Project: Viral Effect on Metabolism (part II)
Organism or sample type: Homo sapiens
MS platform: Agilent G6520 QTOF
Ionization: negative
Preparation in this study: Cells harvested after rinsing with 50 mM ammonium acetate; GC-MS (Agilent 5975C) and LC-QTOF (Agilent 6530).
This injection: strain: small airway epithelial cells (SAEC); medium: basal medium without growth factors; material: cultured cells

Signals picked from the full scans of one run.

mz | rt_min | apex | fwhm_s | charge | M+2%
637.068 | 9.31 | 1.8e3 | 13 | - | -
846.920 | 9.32 | 3.9e3 | 66 | - | -
250.041 | 9.32 | 1.8e3 | 17 | - | -
212.021 | 9.32 | 1.7e3 | 22 | - | -
1194.209 | 9.34 | 2.2e3 | 79 | - | -
185.993 | 9.36 | 3.3e3 | 77 | - | -
152.938 | 9.36 | 2.0e3 | 80 | - | -
371.084 | 9.37 | 1.7e3 | 19 | - | -
1051.040 | 9.39 | 3.6e3 | 73 | - | -
962.838 | 9.39 | 1.9e3 | 60 | - | -
989.087 | 9.41 | 4.6e3 | 75 | - | -
221.027 | 9.41 | 3.3e3 | 75 | - | -
1164.959 | 9.41 | 2.4e3 | 69 | 1 | -
964.835 | 9.41 | 2.0e3 | 62 | - | -
848.917 | 9.42 | 3.5e3 | 66 | - | -
118.970 | 9.44 | 3.2e3 | 74 | - | -
437.006 | 9.44 | 1.6e3 | 52 | - | -
152.883 | 9.46 | 2.2e3 | 63 | - | -
471.925 | 9.46 | 1.9e3 | 59 | - | -
241.090 | 9.46 | 1.8e3 | 29 | - | -
262.065 | 9.46 | 1.7e3 | 39 | - | -
789.965 | 9.46 | 1.6e3 | 72 | - | -
672.049 | 9.47 | 4.0e3 | 74 | - | -
992.087 | 9.47 | 2.4e3 | 75 | - | -
1053.038 | 9.47 | 1.9e3 | 72 | - | -
1168.956 | 9.47 | 1.8e3 | 64 | - | -
1047.045 | 9.49 | 2.6e3 | 73 | 1 | -
270.798 | 9.49 | 2.1e3 | 57 | - | -
426.941 | 9.49 | 2.1e3 | 66 | - | -
526.883 | 9.51 | 3.9e3 | 62 | - | -
268.800 | 9.51 | 3.1e3 | 55 | - | -
354.010 | 9.54 | 5.0e3 | 74 | - | -
790.959 | 9.54 | 4.8e3 | 68 | - | -
345.089 | 9.54 | 2.7e3 | 74 | - | -
906.876 | 9.54 | 2.6e3 | 62 | - | -
150.886 | 9.54 | 2.2e3 | 58 | - | -
305.021 | 9.54 | 1.9e3 | 6 | - | -
457.150 | 9.54 | 1.9e3 | 56 | - | -
786.964 | 9.56 | 4.0e3 | 72 | - | -
646.795 | 9.56 | 2.0e3 | 57 | - | -
